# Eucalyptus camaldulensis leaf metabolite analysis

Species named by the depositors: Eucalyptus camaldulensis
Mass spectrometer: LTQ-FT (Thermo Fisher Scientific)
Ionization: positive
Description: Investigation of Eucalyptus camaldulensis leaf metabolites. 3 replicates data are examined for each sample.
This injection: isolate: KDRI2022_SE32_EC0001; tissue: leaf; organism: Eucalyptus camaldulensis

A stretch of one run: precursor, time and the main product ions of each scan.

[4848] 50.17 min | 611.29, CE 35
mz,intensity
195.06,13
196.10,7
236.21,5
237.21,4
365.28,6
366.29,12
367.24,6
368.24,7
369.23,9
370.30,4
397.28,40
398.29,81
399.29,43
436.38,8
437.25,13
438.29,6
448.29,40
449.27,100
450.22,54
578.22,24
579.26,20
593.25,6

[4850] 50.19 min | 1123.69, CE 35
mz,intensity
863.46,2
994.59,7
1037.59,4
1065.63,100
1066.70,3
1095.64,3
1105.63,25

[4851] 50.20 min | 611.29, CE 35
mz,intensity
195.05,14
196.06,6
236.16,6
237.19,5
365.26,5
366.26,12
367.25,5
368.22,5
369.22,8
397.25,39
398.24,82
399.26,34
436.28,7
437.23,11
438.27,4
448.25,38
449.23,100
450.21,39
578.21,24
579.26,15
592.38,4
593.27,4

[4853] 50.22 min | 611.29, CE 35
mz,intensity
195.11,13
196.13,6
236.15,6
237.17,4
365.28,6
366.30,11
367.29,4
368.24,5
369.24,10
370.23,3
397.27,40
398.28,80
399.29,26
436.22,7
437.21,14
438.22,4
448.25,38
449.27,100
450.28,29
578.32,23
579.34,11
593.27,5

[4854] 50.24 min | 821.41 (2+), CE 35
mz,intensity
478.26,28
583.36,24
648.36,20
668.53,64
677.07,34
682.49,100
690.99,26
702.11,22
725.10,32
733.61,32
738.86,30
799.14,26
803.79,28
804.56,61
812.38,53
813.05,69
1133.50,40
1169.46,46
1226.51,68
1227.55,26
1246.56,44
1247.63,25

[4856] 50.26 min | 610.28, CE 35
mz,intensity
174.15,2
195.17,14
224.17,3
236.23,6
365.35,11
366.35,5
368.27,10
369.26,2
397.30,88
398.29,22
434.21,3
436.18,14
437.23,3
448.24,100
449.25,25
577.32,20
578.30,7
591.30,2
592.29,3

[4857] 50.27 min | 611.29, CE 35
mz,intensity
195.08,13
196.11,8
236.16,6
237.11,5
365.22,6
366.25,12
367.25,8
368.23,5
369.20,10
370.30,5
397.25,37
398.24,79
399.25,51
436.21,7
437.21,14
438.25,8
448.22,36
449.21,100
450.22,69
578.24,20
579.29,24
593.32,5

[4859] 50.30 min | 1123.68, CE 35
mz,intensity
863.44,2
994.60,8
1037.61,4
1065.65,100
1066.59,4
1095.73,3
1105.67,25

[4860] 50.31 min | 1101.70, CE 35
mz,intensity
339.27,5
372.24,2
391.14,3
485.29,15
486.29,8
504.21,4
514.33,2
536.36,3
598.37,3
607.39,10
619.33,2
632.34,3
647.33,28
665.29,100
745.28,3
859.40,2
891.42,6
892.46,6
970.53,4
988.43,3
1043.48,18
1083.57,29

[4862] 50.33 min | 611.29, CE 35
mz,intensity
195.13,13
196.14,7
236.17,5
237.19,4
365.25,6
366.29,12
367.27,5
368.25,6
369.23,10
370.26,3
397.29,38
398.30,81
399.29,26
436.26,8
437.24,13
438.30,5
448.33,46
449.30,100
450.27,34
578.22,26
579.28,13
593.29,5

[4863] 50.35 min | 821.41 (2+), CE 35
mz,intensity
478.24,25
668.32,47
669.06,38
682.22,60
683.08,52
691.02,31
702.06,25
725.08,25
733.55,26
739.07,57
804.24,59
804.99,33
812.73,100
813.53,44
1133.53,29
1134.59,23
1169.50,47
1170.60,24
1226.54,48
1227.53,26
1246.65,44
1247.62,28

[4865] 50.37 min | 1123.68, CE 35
mz,intensity
863.54,2
994.58,8
1037.64,4
1065.61,100
1066.71,3
1095.65,3
1105.66,24

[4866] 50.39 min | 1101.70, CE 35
mz,intensity
339.21,7
391.25,4
485.31,18
486.33,8
504.34,4
514.27,3
598.27,3
607.34,9
632.36,3
647.27,29
665.27,100
745.42,4
834.32,2
859.41,2
891.39,6
892.45,7
970.64,4
988.50,4
1043.40,19
1073.53,3
1083.53,31

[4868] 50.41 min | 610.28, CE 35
mz,intensity
174.09,3
195.12,15
224.11,2
236.15,7
365.29,11
366.31,5
368.28,9
369.22,3
397.23,87
398.26,27
434.16,2
436.14,15
437.25,4
448.19,100
449.25,33
577.32,19
578.28,10
592.28,4

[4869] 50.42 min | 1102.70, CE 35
mz,intensity
339.17,6
391.35,4
485.31,20
486.26,15
504.28,5
598.36,3
607.30,12
608.42,4
647.33,28
648.36,16
665.28,100
666.39,42
746.27,4
891.41,7
892.40,10
893.47,4
971.52,4
989.52,4
1043.43,12
1044.49,11
1083.58,20
1084.67,25

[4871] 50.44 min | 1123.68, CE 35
mz,intensity
863.44,2
994.58,8
1037.61,3
1065.62,100
1066.62,3
1095.66,3
1105.65,24

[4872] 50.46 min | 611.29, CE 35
mz,intensity
195.11,14
196.10,7
236.08,5
237.12,4
365.27,5
366.27,10
367.28,8
368.25,5
369.23,9
370.27,4
397.28,38
398.26,79
399.24,47
436.18,8
437.20,14
438.18,8
448.24,39
449.22,100
450.24,67
578.33,18
579.28,20
593.32,6

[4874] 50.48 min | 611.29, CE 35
mz,intensity
195.08,13
196.09,7
236.20,6
237.23,4
365.26,6
366.24,11
367.22,5
368.22,6
369.21,10
397.27,38
398.28,79
399.28,28
435.41,3
436.36,8
437.25,13
438.30,5
448.35,47
449.30,100
450.24,36
578.31,22
579.28,15
593.28,5

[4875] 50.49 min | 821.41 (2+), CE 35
mz,intensity
478.27,17
583.36,26
648.48,19
668.54,61
682.49,100
691.08,31
702.09,23
725.16,28
733.61,26
739.02,42
799.12,29
803.73,23
804.50,56
812.70,92
962.47,21
1133.54,35
1169.48,44
1170.47,21
1226.51,55
1227.52,26
1246.59,44
1247.63,20

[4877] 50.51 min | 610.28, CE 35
mz,intensity
174.12,3
195.11,15
224.20,3
236.20,7
365.31,11
366.30,5
368.17,10
369.21,3
397.24,83
398.26,27
434.22,3
436.22,14
437.24,4
448.19,100
449.25,30
577.28,19
578.26,9
592.25,5

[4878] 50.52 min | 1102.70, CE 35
mz,intensity
339.24,6
485.33,21
486.28,15
504.28,4
514.31,4
598.32,3
607.26,9
608.29,4
632.32,3
647.29,29
648.34,14
665.30,100
666.31,44
745.37,3
891.40,6
892.42,9
970.53,4
971.50,4
1043.45,13
1044.53,9
1083.61,21
1084.60,22

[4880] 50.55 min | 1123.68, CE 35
mz,intensity
863.44,3
994.61,8
1037.62,4
1065.63,100
1066.62,3
1095.71,3
1105.66,25

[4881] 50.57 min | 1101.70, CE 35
mz,intensity
339.26,5
372.27,2
391.24,3
485.33,20
486.32,7
504.19,5
514.32,3
598.37,3
607.28,10
632.36,3
647.35,31
665.26,100
745.37,3
834.34,3
891.42,7
892.38,5
970.54,6
988.42,4
1043.41,18
1073.56,3
1083.57,31

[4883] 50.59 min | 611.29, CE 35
mz,intensity
195.10,17
196.10,8
236.16,6
237.14,5
365.28,5
366.19,10
367.22,7
368.27,7
369.21,8
370.23,5
397.27,36
398.28,82
399.29,39
436.27,7
437.23,13
438.28,7
448.26,36
449.23,100
450.29,57
578.30,17
579.29,22
593.37,5

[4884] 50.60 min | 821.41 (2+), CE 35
mz,intensity
478.28,38
583.44,26
648.33,26
668.48,77
677.21,29
682.51,94
724.95,23
733.38,22
738.74,30
739.40,25
798.92,22
803.77,31
804.59,74
812.67,100
962.43,26
1059.36,24
1133.45,49
1169.46,47
1170.43,25
1226.62,58
1227.57,32
1246.54,44

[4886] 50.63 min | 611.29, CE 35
mz,intensity
195.06,15
196.10,7
236.16,5
237.15,5
365.23,5
366.25,12
367.26,8
368.26,6
369.22,9
370.29,5
397.24,38
398.27,75
399.28,50
436.26,7
437.22,13
438.28,7
448.25,39
449.25,100
450.21,70
578.22,18
579.28,22
593.31,5

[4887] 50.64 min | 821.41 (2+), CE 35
mz,intensity
478.22,22
583.37,19
648.37,19
668.52,61
677.05,26
682.54,72
690.80,18
702.13,20
725.12,24
733.66,30
739.02,41
799.15,31
803.82,28
804.56,55
812.71,100
1133.51,34
1169.51,42
1170.63,22
1226.50,47
1227.62,23
1246.60,40
1247.69,22

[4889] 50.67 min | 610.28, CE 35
mz,intensity
174.16,3
195.09,14
196.15,2
224.22,2
236.22,7
336.29,2
365.26,10
366.27,6
368.19,11
369.21,4
397.31,83
398.26,33
434.25,3
436.28,14
437.22,6
448.25,100
449.25,39
577.28,17
578.27,11
592.27,4

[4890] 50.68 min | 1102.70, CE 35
mz,intensity
339.19,7
485.30,21
486.30,18
504.31,5
514.20,4
607.34,8
608.31,4
632.34,4
647.30,27
648.42,14
665.29,100
666.29,43
891.41,6
892.39,11
970.39,4
971.42,4
988.48,4
989.52,4
1043.44,13
1044.52,12
1083.59,18
1084.58,28

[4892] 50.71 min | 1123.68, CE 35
mz,intensity
863.52,2
994.59,8
1037.62,4
1065.59,100
1066.65,3
1095.66,4
1105.65,23

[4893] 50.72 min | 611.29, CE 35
mz,intensity
195.06,14
196.10,7
236.16,6
237.14,4
365.26,5
366.30,11
367.28,5
368.25,6
369.23,9
370.29,3
397.26,36
398.27,79
399.27,33
436.20,8
437.19,14
438.27,6
448.23,40
449.24,100
450.22,49
578.25,21
579.28,18
593.32,5

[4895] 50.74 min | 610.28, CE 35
mz,intensity
174.15,3
192.19,2
195.03,16
196.10,4
236.22,7
237.16,2
365.24,10
366.29,8
368.23,10
369.30,4
397.25,86
398.27,51
434.28,3
436.24,15
437.27,7
448.25,100
449.24,67
577.30,16
578.39,19
591.36,3
592.33,4

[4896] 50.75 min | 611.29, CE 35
mz,intensity
195.11,13
196.15,6
236.19,5
237.17,4
365.22,5
366.29,11
367.25,5
368.27,6
369.26,9
397.27,36
398.27,79
399.29,29
435.41,3
436.26,6
437.20,13
438.21,6
448.21,41
449.23,100
450.21,45
578.34,21
579.31,15
593.30,5

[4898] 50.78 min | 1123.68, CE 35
mz,intensity
994.57,8
1037.65,4
1065.62,100
1066.63,3
1095.65,3
1105.65,24

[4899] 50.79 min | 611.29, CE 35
mz,intensity
195.07,15
196.11,8
236.16,7
237.24,6
366.25,11
367.26,9
368.23,5
369.19,10
370.21,7
397.25,38
398.24,79
399.26,62
436.27,8
437.20,13
438.16,12
448.21,34
449.23,100
450.22,87
578.37,14
579.29,26
593.31,6
594.28,5

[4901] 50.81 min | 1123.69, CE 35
mz,intensity
863.42,3
994.60,8
1037.62,5
1065.63,100
1066.61,4
1095.67,3
1105.65,24

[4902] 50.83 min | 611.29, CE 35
mz,intensity
195.09,12
196.08,7
236.18,6
237.21,5
365.24,5
366.26,11
367.26,6
368.22,5
369.23,10
370.24,4
397.26,36
398.28,73
399.29,38
436.26,6
437.22,14
438.25,7
448.25,36
449.25,100
450.22,57
578.31,18
579.31,19
593.29,6

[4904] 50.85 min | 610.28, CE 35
mz,intensity
174.11,3
195.06,16
196.07,3
236.12,9
237.18,2
365.26,10
366.22,8
368.21,10
369.28,4
397.24,78
398.24,46
434.16,3
435.44,3
436.24,13
437.29,7
448.23,100
449.23,59
577.28,14
578.38,17
592.32,4

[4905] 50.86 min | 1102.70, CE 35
mz,intensity
339.24,6
391.21,4
485.27,23
486.25,17
504.24,5
607.23,12
608.39,5
632.34,4
647.30,28
648.33,17
665.30,100
666.31,51
891.41,6
892.38,11
893.41,5
970.43,3
971.45,5
988.50,3
1043.41,13
1044.40,11
1083.61,21
1084.59,29

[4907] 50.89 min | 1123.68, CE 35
mz,intensity
863.45,3
994.62,7
1037.67,4
1065.66,100
1066.69,3
1095.65,3
1105.67,23

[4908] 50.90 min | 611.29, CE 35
mz,intensity
195.07,14
196.10,9
236.16,5
237.18,5
365.24,5
366.26,10
367.25,10
368.18,6
369.22,8
370.20,7
397.26,36
398.25,66
399.27,73
436.19,7
437.24,13
438.19,11
448.24,27
449.24,82
450.20,100
578.43,9
579.31,33
593.30,6

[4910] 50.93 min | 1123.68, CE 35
mz,intensity
863.58,2
994.58,7
1037.62,4
1065.63,100
1066.62,3
1095.71,3
1105.65,26

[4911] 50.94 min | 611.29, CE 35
mz,intensity
195.06,13
196.10,8
236.18,5
237.17,4
365.26,6
366.22,10
367.24,5
368.25,6
369.27,9
370.29,3
397.23,34
398.26,80
399.34,31
436.20,7
437.17,13
438.29,5
448.24,41
449.23,100
450.24,44
578.32,21
579.28,16
593.25,6

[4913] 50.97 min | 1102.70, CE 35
mz,intensity
339.20,7
391.17,3
485.32,22
486.28,16
487.31,4
504.30,4
607.26,8
608.40,5
632.32,4
647.33,29
648.38,17
665.27,100
666.30,48
891.39,7
892.39,10
893.49,5
970.47,4
971.54,4
1043.40,11
1044.45,11
1083.61,19
1084.58,29

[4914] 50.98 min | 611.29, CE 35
mz,intensity
195.09,14
196.12,7
236.19,5
237.18,4
365.27,5
366.28,11
367.27,6
368.21,6
369.24,9
370.30,3
397.26,38
398.27,82
399.30,28
436.21,7
437.18,14
438.32,5
448.22,40
449.22,100
450.24,43
578.28,22
579.29,15
593.29,4

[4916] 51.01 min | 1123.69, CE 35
mz,intensity
863.48,3
994.62,7
1037.65,4
1065.62,100
1066.60,4
1095.66,3
1105.63,25

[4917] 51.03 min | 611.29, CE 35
mz,intensity
195.09,13
196.10,7
236.18,6
237.27,4
365.25,6
366.24,10
367.22,5
368.25,6
369.25,10
370.31,3
397.29,37
398.29,79
399.26,28
436.23,8
437.23,15
438.27,5
448.34,47
449.29,100
450.26,37
578.27,23
579.27,14
593.25,6

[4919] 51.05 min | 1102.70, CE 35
mz,intensity
339.17,9
485.35,23
486.31,21
487.23,5
504.26,7
514.31,4
607.31,9
608.42,9
647.32,27
648.37,30
665.32,100
666.39,71
875.70,5
891.37,6
892.47,11
893.45,8
971.54,9
989.52,5
1043.46,12
1044.44,20
1083.62,16
1084.59,38

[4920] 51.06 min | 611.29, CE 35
mz,intensity
195.06,14
196.15,9
236.16,6
237.26,5
365.13,5
366.20,9
367.16,8
368.20,6
369.24,10
370.38,6
397.25,38
398.30,75
399.27,60
436.24,7
437.20,13
438.28,12
448.29,38
449.26,100
450.21,89
578.30,14
579.27,31
593.30,4

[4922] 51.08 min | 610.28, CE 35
mz,intensity
174.20,2
195.12,14
224.20,2
236.21,6
365.28,10
366.28,5
368.27,9
369.24,2
397.31,81
398.31,24
434.20,3
436.20,14
437.22,4
448.25,100
449.24,29
577.26,18
578.27,9
591.28,2
592.25,3

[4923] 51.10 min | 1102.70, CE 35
mz,intensity
339.20,8
485.30,24
486.29,18
487.24,4
504.33,6
598.30,4
607.29,10
608.36,5
632.38,4
647.31,29
648.32,19
665.27,100
666.31,54
891.42,6
892.46,13
893.37,4
970.43,3
971.46,6
1043.44,9
1044.45,14
1083.57,19
1084.70,36

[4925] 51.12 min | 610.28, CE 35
mz,intensity
174.21,2
195.18,12
236.23,5
365.32,10
366.32,4
368.26,9
369.30,2
397.37,81
398.31,18
434.28,2
436.20,13
437.34,3
448.31,100
449.25,22
577.30,17
578.27,6
592.27,3

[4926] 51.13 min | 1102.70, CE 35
mz,intensity
339.21,6
485.33,21
486.27,15
504.29,4
514.19,4
607.32,9
608.33,5
632.32,4
647.33,29
648.31,15
665.30,100
666.41,47
891.37,5
892.47,10
893.47,3
970.49,5
971.41,4
988.46,4
1043.47,13
1044.42,11
1083.58,20
1084.63,29

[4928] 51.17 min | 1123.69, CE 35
mz,intensity
863.43,2
994.57,7
1037.63,3
1065.62,100
1066.61,4
1095.65,3
1105.65,24

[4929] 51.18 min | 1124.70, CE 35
mz,intensity
864.47,2
994.62,6
995.62,7
1037.68,2
1038.70,4
1065.64,68
1066.64,100
1095.65,2
1096.72,4
1105.65,15
1106.66,26

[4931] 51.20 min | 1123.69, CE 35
mz,intensity
863.49,2
994.63,7
1037.68,4
1065.67,100
1066.61,3
1095.65,4
1105.65,24

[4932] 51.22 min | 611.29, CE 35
mz,intensity
195.06,16
196.12,9
236.17,5
237.20,5
365.19,5
366.24,12
367.25,8
368.21,6
369.24,8
370.20,5
397.31,39
398.29,77
399.28,54
436.30,8
437.23,13
438.28,8
448.25,37
449.24,100
450.30,76
578.29,15
579.26,27
593.31,6

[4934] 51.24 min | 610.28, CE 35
mz,intensity
174.17,2
195.09,13
236.19,6
365.30,11
366.29,4
368.17,11
369.32,3
380.26,2
397.28,81
398.26,26
434.23,3
436.15,14
437.18,4
448.24,100
449.24,30
577.30,18
578.31,9
591.40,3
592.31,3

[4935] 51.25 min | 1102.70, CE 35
mz,intensity
339.13,7
485.30,21
486.25,14
504.26,5
607.34,11
608.42,5
632.33,3
647.29,28
648.30,16
665.30,100
666.38,43
891.40,7
892.39,11
893.35,5
970.48,4
971.45,5
988.51,3
989.61,3
1043.43,11
1044.40,12
1083.60,18
1084.61,27

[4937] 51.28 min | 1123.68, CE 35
mz,intensity
863.47,3
994.60,7
1037.64,4
1065.62,100
1066.63,3
1095.65,3
1105.67,25

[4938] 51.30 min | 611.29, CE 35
mz,intensity
195.11,13
196.17,8
236.17,7
237.16,5
365.26,6
366.26,11
367.24,9
368.25,6
369.21,10
370.32,7
397.26,38
398.28,73
399.27,69
436.28,8
437.22,13
438.29,12
448.25,33
449.25,100
450.21,96
578.25,11
579.28,33
593.30,7

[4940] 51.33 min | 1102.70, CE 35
mz,intensity
339.18,7
340.28,5
485.26,24
486.20,20
487.29,7
504.35,5
514.23,5
607.29,10
608.33,9
647.25,30
648.28,28
665.32,95
666.34,100
892.44,11
893.25,8
971.46,7
989.60,5
1043.57,11
1044.47,21
1074.54,7
1083.76,15
1084.62,45

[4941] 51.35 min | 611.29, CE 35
mz,intensity
195.06,13
196.15,8
236.16,5
237.16,4
365.25,6
366.30,10
367.28,5
368.20,6
369.19,9
370.33,4
397.23,35
398.24,77
399.26,36
436.24,7
437.19,14
438.27,6
448.22,40
449.22,100
450.21,50
578.31,19
579.29,16
593.23,5
